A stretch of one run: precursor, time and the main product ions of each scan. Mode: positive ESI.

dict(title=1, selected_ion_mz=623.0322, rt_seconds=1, ms2=[(204.9756,3),(247.9327,3),(269.9348,4),(274.9345,4),(287.9439,4),(289.9414,7),(291.9363,4),(292.9303,4),(331.9537,10),(351.9611,9),(352.9453,4),(353.9493,5),(373.9666,5),(391.9764,4),(393.9714,24),(395.9657,4),(413.9793,16),(415.9725,12),(455.9875,20),(457.9811,8),(475.9925,25),(477.9901,38),(478.9932,5),(540.0057,100),(541.0092,12),(558.0185,32),(559.0212,5),(623.0317,95)])

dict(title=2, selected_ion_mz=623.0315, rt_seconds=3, ms2=[(245.9364,3),(269.9358,4),(287.9487,7),(289.9406,7),(290.9205,4),(291.9384,4),(329.9589,4),(331.9540,11),(333.9490,5),(351.9598,8),(353.9534,6),(391.9770,4),(393.9706,21),(395.9608,5),(411.9845,3),(413.9739,14),(414.9774,3),(415.9720,13),(416.9534,3),(455.9875,21),(457.9800,7),(475.9922,23),(477.9892,37),(478.9929,5),(540.0069,100),(541.0089,11),(558.0162,34),(559.0214,4),(623.0330,93)])

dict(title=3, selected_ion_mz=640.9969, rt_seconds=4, ms2=[(540.0217,20),(582.0307,21),(601.9736,42),(602.0198,100),(603.0092,21),(622.0708,19)])

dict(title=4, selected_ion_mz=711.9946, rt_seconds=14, ms2=[(106.9538,7),(122.9243,12),(150.0150,5),(158.9338,5),(158.9648,20),(169.9870,13),(174.9403,29),(176.9361,5),(185.9573,6),(226.9492,100),(227.9420,5),(232.9009,10),(234.8992,9),(237.9696,18),(242.9254,70),(244.9253,9),(255.9744,8),(258.8948,14),(285.9722,9),(285.9971,6),(294.9439,12),(301.9706,8),(305.9570,33),(307.9537,5),(362.9217,28),(378.8985,12),(394.8653,7),(396.0139,6),(420.8822,6),(430.9128,14),(441.9264,5),(446.8802,7),(462.8677,5),(498.9081,8),(566.8920,5),(643.9835,7)])

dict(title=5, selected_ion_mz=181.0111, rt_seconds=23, ms2=[(95.0295,9),(95.0525,34),(96.0397,3),(107.0272,3),(107.0535,19),(108.0487,3),(109.0694,8),(118.0633,7),(119.0520,79),(120.0547,19),(123.0456,49),(124.0485,6),(136.0765,100),(137.0723,6),(137.0882,6),(147.0185,2),(147.0466,8),(165.0431,7),(179.0777,2)])

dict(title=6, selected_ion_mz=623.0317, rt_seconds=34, ms2=[(185.9542,3),(204.9744,3),(247.9323,3),(254.9255,3),(274.9323,4),(287.9515,5),(289.9442,11),(290.9296,5),(291.9375,7),(292.9196,4),(311.9477,3),(329.9546,3),(331.9562,20),(333.9455,5),(349.9702,6),(351.9612,8),(352.9452,5),(373.9655,7),(391.9730,4),(393.9712,24),(395.9591,3),(411.9813,5),(413.9737,19),(415.9747,15),(416.9623,4),(455.9849,18),(457.9409,4),(457.9803,6),(475.9918,21),(477.9895,48),(478.9880,4),(539.8786,3),(540.0041,100),(541.0132,13),(558.0173,33),(623.0353,92)])

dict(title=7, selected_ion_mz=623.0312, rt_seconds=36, ms2=[(125.9913,4),(204.9708,5),(245.9391,5),(247.9296,4),(248.9837,4),(269.9329,5),(287.9541,8),(289.9460,7),(290.9290,7),(291.9377,4),(316.9431,4),(329.9570,4),(331.9525,17),(351.9554,7),(353.9544,6),(354.9392,5),(373.9595,7),(393.9256,6),(393.9684,19),(394.9731,4),(395.9656,5),(413.9708,14),(415.9709,12),(416.9664,6),(455.9887,21),(457.9854,6),(475.9902,25),(477.0001,4),(477.9870,41),(478.9422,4),(478.9986,4),(540.0059,100),(541.0090,13),(558.0167,34),(559.0038,4),(623.0343,86)])

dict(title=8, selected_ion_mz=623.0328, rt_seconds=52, ms2=[(204.9772,5),(245.9389,4),(287.9460,4),(289.9412,9),(290.9298,4),(291.9364,4),(292.9225,4),(311.9455,4),(329.9637,5),(331.9547,14),(351.9604,7),(353.9501,6),(371.9654,4),(373.9656,7),(393.9687,20),(395.9668,5),(413.9772,18),(415.9712,17),(455.9839,18),(457.9856,7),(475.9880,19),(477.9889,43),(478.9862,5),(540.0056,99),(541.0065,12),(558.0170,31),(559.0110,5),(623.0308,100)])

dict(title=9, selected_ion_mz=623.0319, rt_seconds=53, ms2=[(125.9930,6),(204.9783,5),(245.9400,4),(269.9373,4),(274.9352,6),(287.9483,5),(289.9441,8),(290.9224,5),(291.9367,4),(309.9535,4),(311.9523,3),(329.9614,5),(331.9554,12),(333.9513,4),(351.9593,10),(352.9470,6),(353.9521,4),(371.9648,4),(373.9646,5),(393.9713,26),(395.9713,3),(413.9775,16),(415.9731,16),(455.9881,23),(457.9864,7),(475.9929,24),(477.9889,40),(478.9940,6),(540.0059,100),(541.0066,13),(542.0139,4),(558.0174,40),(623.0311,93)])

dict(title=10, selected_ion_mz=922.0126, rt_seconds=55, ms2=[(193.0228,4),(201.1363,3),(264.1157,3),(301.1408,7),(383.0990,3),(391.2034,3),(457.1039,4),(459.0205,4),(789.9687,4),(922.0139,100)])

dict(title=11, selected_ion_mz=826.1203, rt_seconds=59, ms2=[(173.0507,3),(188.0247,3),(188.0727,61),(189.0749,6),(203.0518,7),(205.0962,10),(258.0907,3),(282.0953,3),(364.1007,4),(378.1035,4),(411.1932,5),(540.0052,4),(621.9324,10),(622.0303,100),(623.0056,12),(623.0373,21),(624.0052,3),(747.0202,3)])

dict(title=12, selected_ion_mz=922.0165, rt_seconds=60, ms2=[(148.0558,3),(192.0653,4),(227.1074,3),(249.0611,3),(297.1440,4),(301.1461,5),(470.1146,4),(922.0183,100)])

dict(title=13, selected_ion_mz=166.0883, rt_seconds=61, ms2=[(95.0597,3),(103.0176,3),(103.0566,72),(104.0594,14),(107.0561,4),(118.0664,3),(119.0639,3),(119.0786,3),(120.0827,100),(121.0864,16)])

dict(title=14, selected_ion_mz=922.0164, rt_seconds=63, ms2=[(191.0514,3),(211.0545,3),(382.1622,3),(585.1253,3),(606.1228,3),(790.9981,3),(851.8586,3),(922.0204,100)])

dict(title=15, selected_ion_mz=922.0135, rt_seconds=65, ms2=[(168.0712,4),(339.1254,4),(500.2259,5),(922.0206,100)])

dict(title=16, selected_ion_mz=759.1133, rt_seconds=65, ms2=[(121.0633,29),(122.0716,6),(138.0918,10),(140.0717,9),(187.0968,6),(336.0381,5),(362.0926,6),(366.0609,7),(373.1450,6),(415.0019,6),(434.1942,5),(539.9648,7),(541.0007,6),(622.0363,100),(622.9951,7),(623.0320,13)])

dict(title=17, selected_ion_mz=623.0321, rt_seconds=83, ms2=[(125.9954,4),(168.0035,3),(247.9310,3),(248.9785,3),(274.9309,4),(287.9538,5),(289.9447,8),(290.9251,5),(291.9367,5),(292.9219,4),(309.9454,3),(311.9526,3),(329.9591,6),(331.9539,13),(349.9623,3),(351.9626,10),(353.9583,5),(373.9613,5),(393.9706,23),(395.9688,5),(411.9797,4),(413.9771,14),(414.9777,3),(415.9700,14),(416.9655,5),(455.9866,24),(457.9799,6),(475.9935,26),(477.9889,44),(478.9850,5),(494.0072,4),(540.0059,100),(541.0081,12),(558.0198,36),(559.0208,5),(623.0304,88)])

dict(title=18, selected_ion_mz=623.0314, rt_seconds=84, ms2=[(125.9930,4),(204.9757,4),(245.9356,4),(247.9361,4),(269.9360,7),(287.9477,6),(289.9437,5),(290.9274,5),(291.9348,5),(329.9599,4),(331.9542,12),(333.9477,5),(349.9594,3),(351.9598,10),(352.9434,4),(353.9537,6),(354.9389,3),(373.9609,5),(391.9809,3),(393.9708,21),(395.9687,4),(413.9748,20),(414.9611,3),(415.9713,15),(455.9868,22),(457.9828,6),(475.9922,28),(476.9957,4),(477.9883,46),(478.9830,5),(540.0042,100),(541.0062,14),(558.0135,35),(559.0153,5),(602.0272,3),(623.0322,93)])

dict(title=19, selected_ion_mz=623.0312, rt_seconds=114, ms2=[(125.9943,5),(204.9759,4),(245.9404,3),(247.9272,3),(269.9393,4),(287.9480,6),(289.9449,7),(290.9290,4),(291.9405,4),(311.9449,4),(329.9575,4),(331.9523,12),(333.9491,5),(349.9631,4),(351.9591,6),(352.9443,4),(353.9564,4),(373.9680,4),(393.9692,23),(395.9652,4),(413.9710,14),(415.9693,14),(416.9632,3),(455.9879,18),(457.9892,5),(475.9944,23),(477.9902,36),(478.9703,4),(478.9923,5),(540.0059,100),(541.0079,13),(558.0177,31),(559.0173,5),(602.0211,3),(623.0336,84)])

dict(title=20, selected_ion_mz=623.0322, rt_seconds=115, ms2=[(204.9759,5),(247.9357,4),(267.9467,3),(269.9388,4),(287.9444,4),(289.9433,7),(290.9281,8),(291.9394,5),(309.9507,4),(329.9598,4),(331.9519,13),(333.9474,4),(351.9610,7),(353.9568,6),(373.9656,5),(391.9769,3),(393.9701,26),(395.9709,6),(411.9823,3),(413.9792,15),(415.9717,16),(455.9898,21),(457.9864,6),(475.9942,22),(476.9912,4),(477.9880,39),(478.9886,6),(540.0066,100),(541.0078,15),(558.0154,36),(559.0228,4),(623.0308,91)])

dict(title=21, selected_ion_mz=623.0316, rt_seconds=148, ms2=[(125.9946,4),(168.0055,4),(245.9379,5),(267.9451,4),(269.9364,4),(287.9380,6),(289.9438,7),(290.9275,5),(291.9426,5),(292.9199,4),(311.9465,5),(329.9608,4),(331.9537,14),(333.9491,5),(349.9619,4),(351.9625,10),(353.9515,4),(371.9595,4),(373.9609,4),(393.9702,26),(395.9647,5),(411.9779,4),(413.9760,17),(415.9712,15),(416.9610,4),(455.9878,22),(457.9846,8),(475.9951,26),(477.9883,43),(478.9827,7),(494.0063,4),(540.0074,100),(541.0109,13),(558.0184,38),(559.0262,4),(623.0317,90)])

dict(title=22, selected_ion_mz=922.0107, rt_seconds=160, ms2=[(114.0490,4),(119.9876,4),(187.1110,5),(274.0936,4),(279.0797,3),(300.9892,3),(301.0711,100),(301.1406,6),(302.0735,14),(318.1136,3),(323.0578,4),(340.1442,3),(367.0984,4),(370.0410,3),(421.1124,3),(438.1766,4),(484.1531,3),(492.1541,4),(574.2104,3),(672.2565,4),(677.9731,4),(688.1939,3),(789.9946,5),(922.0176,95)])

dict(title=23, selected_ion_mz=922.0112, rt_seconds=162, ms2=[(121.0125,4),(204.0881,4),(243.0816,5),(300.9945,4),(301.0742,56),(302.0255,4),(302.0703,9),(303.0387,4),(303.0721,5),(347.1133,5),(354.1772,3),(399.1188,4),(488.1415,3),(677.9780,5),(922.0178,100)])

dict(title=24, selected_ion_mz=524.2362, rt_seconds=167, ms2=[(120.0833,100),(121.0855,16),(128.0683,4),(136.0761,7),(145.0607,9),(159.0788,35),(160.0822,6),(162.0907,6),(177.0890,10),(185.0968,4),(189.0749,4),(189.0972,4),(203.1030,6),(207.1163,22),(214.0838,5),(216.0980,4),(217.0856,15),(217.1022,18),(218.0773,4),(228.0649,4),(235.1028,12),(242.0701,4),(246.0678,4),(246.1060,31),(247.1079,5),(256.0927,6),(257.1097,4),(261.1272,20),(262.1319,6),(274.1174,11),(287.1018,6),(289.0803,5),(295.1035,5),(330.1396,7),(331.1529,4),(347.1320,14)])

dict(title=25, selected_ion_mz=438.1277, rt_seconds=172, ms2=[(136.0735,8),(166.0557,6),(178.0427,4),(180.0539,5),(187.0721,5),(198.0937,4),(212.0957,6),(213.1199,10),(215.1159,10),(225.0650,5),(225.0795,7),(226.0939,6),(227.0804,34),(228.0833,5),(228.1285,5),(229.0904,7),(230.1106,7),(241.0976,73),(242.0294,6),(242.1022,100),(243.1048,25),(244.1077,6),(255.0862,7),(255.1087,11),(256.0654,6),(256.1202,64),(257.0862,5),(257.1260,7),(258.0792,5),(270.1087,5),(283.1064,8),(284.1120,26),(287.0966,36),(301.1110,8),(302.1232,5),(342.1074,5)])

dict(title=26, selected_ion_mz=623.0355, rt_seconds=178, ms2=[(125.9941,5),(204.9758,4),(269.9384,4),(274.9321,4),(287.9472,5),(289.9404,8),(290.9298,5),(291.9401,5),(309.9540,4),(311.9470,3),(329.9557,5),(331.9539,13),(333.9485,4),(349.9646,5),(351.9604,9),(352.9472,4),(353.9556,6),(371.9664,3),(373.9688,5),(391.9619,4),(393.9702,28),(395.9608,5),(411.9813,4),(413.9756,18),(415.9707,16),(416.9613,4),(455.9879,21),(457.9887,6),(475.9932,22),(477.9890,45),(478.9901,5),(540.0057,100),(541.0063,10),(558.0196,35),(559.0178,5),(623.0323,87)])

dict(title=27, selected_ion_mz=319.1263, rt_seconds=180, ms2=[(122.0595,6),(134.0580,9),(158.0966,10),(162.0578,31),(180.0676,6),(182.0881,6),(185.0950,9),(186.0631,6),(186.0947,7),(197.0690,8),(198.0907,7),(200.0710,6),(200.1100,19),(201.1146,6),(210.0907,13),(211.1012,6),(212.1088,9),(213.0939,10),(214.0880,22),(223.0617,6),(226.0753,7),(227.0855,5),(227.1219,11),(228.1024,40),(229.0996,10),(229.1243,7),(241.1004,19),(244.0970,6),(255.1133,10),(256.0960,100),(257.1064,23),(274.1022,9),(283.1029,13),(284.0766,9),(302.1046,15),(303.1098,9)])

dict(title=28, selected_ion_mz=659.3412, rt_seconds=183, ms2=[(155.0848,26),(171.1172,6),(187.0228,6),(197.1339,5),(199.0938,8),(204.0588,6),(210.1174,6),(212.1030,14),(213.0861,7),(220.0915,7),(225.1180,25),(226.1123,5),(229.1282,7),(229.1498,5),(230.1102,6),(238.1140,11),(242.1247,9),(242.1493,38),(253.0883,8),(299.1367,6),(313.1227,6),(317.0831,15),(317.1470,100),(318.1328,9),(318.1560,13),(322.9552,6),(327.1309,6),(329.1390,7),(343.1971,19),(344.2144,5),(418.1287,7),(418.1984,24),(419.1931,6),(509.2751,5),(533.1967,5),(641.2905,6)])

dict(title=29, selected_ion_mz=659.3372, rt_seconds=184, ms2=[(131.1217,6),(155.0870,28),(156.0885,6),(171.1173,6),(186.0931,6),(194.0835,5),(199.0908,4),(199.1143,6),(201.0841,6),(202.0756,6),(212.1046,15),(214.1478,6),(220.0676,6),(220.0981,5),(225.1212,6),(228.0896,4),(228.1403,5),(230.1215,11),(235.1429,5),(242.1492,19),(264.1213,5),(274.1559,5),(299.1360,8),(316.1440,5),(317.0935,10),(317.1451,100),(318.1538,23),(325.1899,9),(339.1022,6),(343.1763,6),(343.2025,12),(355.1662,4),(400.1803,8),(418.1922,17),(419.1869,6),(641.3444,5)])

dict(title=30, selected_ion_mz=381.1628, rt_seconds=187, ms2=[(109.0477,7),(120.0471,6),(138.0579,13),(152.0231,5),(152.0740,100),(153.0678,8),(153.1615,7),(161.0729,7),(165.1138,5),(166.0388,5),(166.0582,5),(166.0851,8),(180.0674,60),(181.0130,6),(182.0760,6),(184.0612,5),(194.0789,8),(198.0779,26),(210.0399,6),(211.0751,7),(229.0964,5),(238.0708,5),(240.0643,6),(240.0984,7),(248.1062,6),(250.0889,7),(257.1026,5),(258.0976,5),(261.0984,7),(264.0838,5),(271.1102,10),(289.1425,5),(298.1101,5),(320.1475,5),(343.1235,7),(344.1027,6)])

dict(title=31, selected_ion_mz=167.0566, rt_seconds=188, ms2=[(95.0446,10),(95.0661,11),(103.0628,10),(116.0050,14),(120.0806,16),(133.0176,61),(149.0435,14),(151.0251,100),(152.0241,28),(153.0254,16),(156.9941,10),(167.0577,32)])

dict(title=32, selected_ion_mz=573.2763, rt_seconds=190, ms2=[(101.0774,7),(127.0895,12),(155.0590,9),(155.0829,14),(156.0986,7),(159.0832,6),(171.0819,7),(171.1116,13),(184.1108,6),(187.1082,9),(199.1014,6),(201.1255,17),(202.0860,12),(202.1307,10),(212.0993,16),(220.0924,6),(229.1158,35),(230.0774,9),(230.1148,9),(242.1483,12),(259.1102,10),(262.1023,6),(271.1543,7),(299.1217,7),(317.0968,7),(317.1442,100),(318.1449,17),(344.1949,7),(370.1453,10),(372.1777,6),(400.1714,6),(418.1065,6),(418.1833,16),(448.1662,6),(487.2225,7),(501.2370,9)])

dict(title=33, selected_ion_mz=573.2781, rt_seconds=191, ms2=[(147.0773,7),(155.0811,13),(171.1113,8),(184.1081,8),(185.0970,12),(201.0836,7),(201.1245,22),(202.0863,15),(203.1263,6),(212.1028,30),(213.0949,8),(220.0921,14),(229.1209,22),(230.1157,24),(231.1190,9),(242.1536,8),(255.1720,8),(256.1292,9),(278.1121,8),(285.1496,12),(299.1364,10),(316.1403,6),(317.1440,100),(318.1518,19),(331.1597,9),(343.1915,7),(344.1977,12),(370.1386,12),(372.1898,12),(400.2244,10),(418.1872,19),(419.1958,7),(441.1949,7),(483.2232,9),(487.2161,8),(493.2188,7)])

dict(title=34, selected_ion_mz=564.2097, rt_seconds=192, ms2=[(126.0235,5),(165.0927,100),(166.0908,13),(166.1360,3),(185.1020,4),(186.1089,7),(189.1290,2),(199.1059,4),(227.1086,3),(228.0985,3),(234.0803,23),(235.0813,3),(236.0806,3),(243.1394,4),(253.1015,2),(257.0856,3),(261.1024,3),(261.1451,17),(262.1502,5),(271.1060,9),(299.1067,4),(317.1107,9),(318.0959,2),(331.1971,3),(333.2021,2),(341.1276,3),(351.2316,3),(386.1606,7),(387.1700,4),(458.2420,2),(476.2405,3),(502.1422,3),(502.2106,22),(503.2087,4),(520.2222,3),(546.2067,3)])

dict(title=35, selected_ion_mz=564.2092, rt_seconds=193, ms2=[(126.0213,9),(165.0943,100),(166.0894,9),(166.1345,12),(167.1375,8),(182.0757,8),(185.0983,8),(186.1082,11),(187.0542,8),(199.1146,15),(208.0667,17),(234.0820,21),(235.0808,8),(243.1445,8),(244.1386,8),(253.0941,7),(257.0945,9),(261.1479,24),(262.1527,10),(271.1098,19),(281.0914,8),(299.0820,7),(299.1049,18),(317.1130,24),(318.1118,15),(327.1514,7),(333.0994,22),(333.2275,10),(334.0889,11),(341.1126,10),(341.1328,10),(502.1995,64),(503.1774,10),(503.2116,22),(520.1977,12),(546.1920,8)])

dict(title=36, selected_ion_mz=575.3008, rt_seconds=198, ms2=[(130.0474,19),(147.0772,90),(148.0804,8),(175.0706,14),(185.0578,21),(185.1650,7),(197.1143,7),(199.1820,100),(200.1826,15),(201.0910,9),(201.1233,17),(203.0721,27),(203.1001,13),(217.0829,13),(227.0601,8),(227.1783,41),(229.1245,8),(230.0895,9),(244.0843,7),(245.0792,25),(255.1196,10),(257.0560,9),(262.0993,47),(263.1013,9),(283.1053,8),(301.1216,10),(302.1153,7),(313.1171,12),(314.0903,8),(319.1211,7),(323.0966,12),(341.0964,7),(341.1299,9),(349.1339,28),(411.2014,9),(462.2043,8)])

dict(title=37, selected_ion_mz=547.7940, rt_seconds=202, ms2=[(126.0251,23),(129.0697,12),(129.1045,47),(130.1092,14),(155.0892,12),(169.1027,21),(169.1368,100),(170.1418,12),(197.1290,74),(208.0626,26),(219.1351,18),(223.0764,12),(228.1178,12),(240.1358,13),(242.1155,16),(256.1282,15),(257.1306,14),(295.1418,27),(313.1460,35),(316.1879,41),(320.1207,29),(321.1857,16),(321.2203,26),(351.1814,13),(351.2280,13),(367.2231,17),(368.1925,28),(385.2415,14),(439.2357,12),(439.2651,12),(449.2405,20),(467.2600,76),(468.2664,17),(476.2393,23),(493.2503,12),(510.2318,21)])

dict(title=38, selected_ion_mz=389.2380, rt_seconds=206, ms2=[(137.0587,6),(143.0950,6),(143.1191,71),(144.1224,8),(147.0737,7),(149.0256,5),(151.0777,8),(157.1342,85),(158.1340,5),(164.0776,7),(166.0529,6),(171.1144,18),(185.1302,100),(186.1309,13),(187.1058,7),(188.0805,5),(188.1154,5),(190.0934,5),(199.0890,6),(203.1040,4),(204.0961,8),(205.1190,39),(206.1178,7),(227.1158,9),(240.0898,6),(241.1020,5),(255.1108,41),(267.1252,5),(268.0885,6),(271.1072,7),(276.1564,7),(281.0786,6),(283.0807,8),(283.1162,7),(331.1291,6),(359.1166,6)])

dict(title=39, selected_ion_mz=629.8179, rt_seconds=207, ms2=[(155.0843,23),(163.0746,3),(185.1669,20),(186.1696,7),(202.0832,9),(212.1044,16),(213.1601,22),(220.0936,5),(228.1287,3),(230.1157,5),(241.0994,3),(255.1149,9),(256.1300,3),(259.1026,6),(267.1379,5),(285.1623,3),(299.1346,10),(301.1193,9),(310.1725,5),(313.1296,13),(317.1451,100),(318.1456,20),(319.1477,3),(341.0945,3),(342.2017,8),(343.2071,3),(344.1758,3),(370.1271,5),(372.1881,5),(418.1894,15),(419.1966,4),(455.2117,3),(483.2188,4),(501.2258,5),(546.2521,3),(600.2926,5)])

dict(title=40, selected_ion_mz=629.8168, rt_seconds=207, ms2=[(155.0816,15),(171.1114,5),(185.1651,30),(199.1046,4),(202.0846,5),(212.1038,19),(213.1617,21),(214.1681,4),(217.0813,4),(220.0935,5),(229.1187,3),(230.1052,5),(255.1115,4),(256.0963,3),(256.1335,5),(299.1398,10),(301.1148,5),(313.1298,7),(317.1448,100),(318.1497,17),(319.1423,4),(342.2101,3),(344.1811,4),(370.1332,4),(372.1764,4),(400.1997,3),(418.1884,16),(419.1887,4),(455.2187,3),(473.2287,3),(483.2021,3),(501.2394,6),(582.2970,4),(583.2741,3),(600.2964,5),(601.2921,3)])

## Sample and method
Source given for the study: animalia
Mass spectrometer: maXis
Preparation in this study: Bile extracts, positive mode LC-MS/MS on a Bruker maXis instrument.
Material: bile
Method: positive mode LC-MS/MS, maXis
Data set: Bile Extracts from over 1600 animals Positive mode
